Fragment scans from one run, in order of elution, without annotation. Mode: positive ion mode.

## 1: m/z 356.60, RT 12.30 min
- 73.027 | 7
- 74.041 | 9
- 75.027 | 100
- 95.088 | 7
- 117.074 | 30
- 118.031 | 33
- 182.193 | 19
- 183.169 | 7
- 183.180 | 12
- 200.203 | 9
- 256.217 | 62
- 257.216 | 18
- 258.208 | 6
- 274.217 | 28
- 275.222 | 9
- 284.205 | 6
- 286.218 | 68
- 300.192 | 10
- 328.267 | 7
- 352.281 | 12
- 352.350 | 6
- 353.288 | 9

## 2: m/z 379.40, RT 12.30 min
- 75.026 | 100
- 117.074 | 42
- 118.028 | 26
- 118.034 | 29
- 118.075 | 8
- 149.022 | 10
- 182.193 | 8
- 256.210 | 71
- 257.216 | 15
- 274.222 | 26
- 275.222 | 14
- 286.225 | 73
- 287.221 | 29
- 288.229 | 8
- 300.197 | 15
- 318.209 | 13
- 328.272 | 33
- 329.269 | 8
- 368.258 | 59
- 369.263 | 18

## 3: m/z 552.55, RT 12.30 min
- 75.025 | 23
- 117.074 | 38
- 133.090 | 7
- 248.020 | 8
- 262.043 | 7
- 286.218 | 100
- 286.240 | 17
- 287.224 | 26
- 304.226 | 6
- 328.261 | 36
- 329.259 | 16
- 329.279 | 9
- 346.276 | 46
- 347.266 | 6
- 347.277 | 14
- 357.148 | 7
- 358.154 | 7
- 368.258 | 14
- 399.145 | 14
- 399.159 | 11
- 403.145 | 9
- 438.172 | 12

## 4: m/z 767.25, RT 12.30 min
- 75.026 | 4
- 117.075 | 19
- 285.048 | 6
- 286.218 | 14
- 328.267 | 100
- 329.251 | 5
- 329.272 | 27
- 329.292 | 4
- 330.266 | 7
- 336.051 | 7
- 338.047 | 15
- 340.044 | 11
- 342.029 | 5
- 346.274 | 23
- 347.282 | 7
- 352.279 | 12
- 368.264 | 17
- 369.269 | 5
- 389.051 | 4
- 391.048 | 6
- 393.045 | 6
- 444.052 | 7
- 446.043 | 5
- 446.058 | 5
- 499.059 | 5

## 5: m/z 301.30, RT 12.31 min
- 71.085 | 3
- 74.042 | 4
- 75.026 | 88
- 76.024 | 6
- 77.021 | 3
- 88.057 | 4
- 117.069 | 6
- 117.075 | 4
- 118.033 | 3
- 242.210 | 3
- 242.228 | 18
- 243.230 | 5
- 243.241 | 3
- 244.234 | 2
- 256.215 | 3
- 258.192 | 5
- 286.218 | 100
- 286.239 | 12
- 287.221 | 27
- 288.207 | 2
- 288.214 | 6

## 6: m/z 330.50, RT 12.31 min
- 75.026 | 100
- 76.027 | 11
- 77.023 | 5
- 117.072 | 17
- 118.074 | 2
- 242.232 | 7
- 286.218 | 23
- 287.221 | 8
- 328.264 | 5

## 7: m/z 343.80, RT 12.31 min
- 71.085 | 2
- 75.026 | 100
- 76.025 | 4
- 76.027 | 4
- 77.022 | 2
- 117.074 | 23
- 118.072 | 3
- 230.208 | 4
- 230.214 | 5
- 230.218 | 3
- 242.228 | 11
- 242.234 | 10
- 243.225 | 2
- 243.234 | 3
- 286.220 | 79
- 287.224 | 23
- 288.216 | 5
- 288.224 | 5
- 288.233 | 2
- 328.264 | 4
- 328.269 | 5

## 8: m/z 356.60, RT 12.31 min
- 74.041 | 11
- 75.027 | 96
- 76.027 | 7
- 117.072 | 28
- 118.033 | 35
- 119.040 | 7
- 182.193 | 25
- 183.174 | 9
- 183.195 | 7
- 200.199 | 14
- 254.875 | 7
- 256.210 | 100
- 257.207 | 19
- 258.210 | 7
- 274.219 | 37
- 286.199 | 9
- 286.223 | 47
- 300.197 | 12
- 310.348 | 7
- 318.202 | 5
- 328.261 | 7
- 352.278 | 18
- 353.291 | 7

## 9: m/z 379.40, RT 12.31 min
- 75.026 | 100
- 76.026 | 10
- 117.074 | 33
- 118.033 | 39
- 256.206 | 69
- 257.214 | 13
- 266.996 | 9
- 274.221 | 20
- 286.216 | 64
- 287.221 | 25
- 300.202 | 18
- 318.209 | 12
- 328.266 | 41
- 329.266 | 10
- 368.226 | 9
- 368.261 | 78
- 369.269 | 31
- 370.267 | 10

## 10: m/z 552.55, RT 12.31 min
- 75.023 | 15
- 75.028 | 19
- 89.058 | 9
- 117.074 | 39
- 117.077 | 27
- 117.080 | 13
- 118.074 | 9
- 262.041 | 9
- 286.199 | 9
- 286.220 | 100
- 286.225 | 76
- 286.237 | 20
- 287.214 | 15
- 287.221 | 21
- 287.231 | 13
- 328.256 | 20
- 328.264 | 37
- 328.277 | 28
- 329.274 | 12
- 346.273 | 42
- 346.279 | 45
- 346.289 | 24
- 347.272 | 12
- 347.279 | 15
- 347.287 | 10
- 368.245 | 8
- 368.258 | 15
- 368.266 | 9
- 368.272 | 10
- 399.142 | 9
- 399.150 | 12
- 399.156 | 13
- 403.151 | 8
- 438.169 | 12
- 438.183 | 12
- 440.164 | 9

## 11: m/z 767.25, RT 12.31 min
- 117.072 | 16
- 285.047 | 6
- 286.216 | 12
- 286.225 | 12
- 328.266 | 100
- 329.269 | 24
- 330.271 | 6
- 336.053 | 8
- 338.050 | 16
- 340.044 | 13
- 342.042 | 5
- 346.273 | 25
- 347.279 | 7
- 352.284 | 8
- 368.255 | 19
- 369.266 | 5
- 391.053 | 6
- 393.050 | 7
- 444.055 | 8
- 446.061 | 8
- 448.047 | 6
- 499.052 | 5

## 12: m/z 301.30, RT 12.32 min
- 71.086 | 2
- 74.044 | 3
- 75.026 | 74
- 76.024 | 7
- 76.031 | 4
- 77.023 | 2
- 88.057 | 3
- 117.071 | 4
- 118.030 | 2
- 242.226 | 16
- 243.230 | 4
- 256.211 | 3
- 258.185 | 7
- 286.218 | 100
- 286.242 | 6
- 287.200 | 2
- 287.226 | 24
- 288.198 | 2
- 288.210 | 5

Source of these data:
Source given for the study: Water
Method: in-house method, reversed-phase LC-HRMS
Material: drinking water passive sampler extract
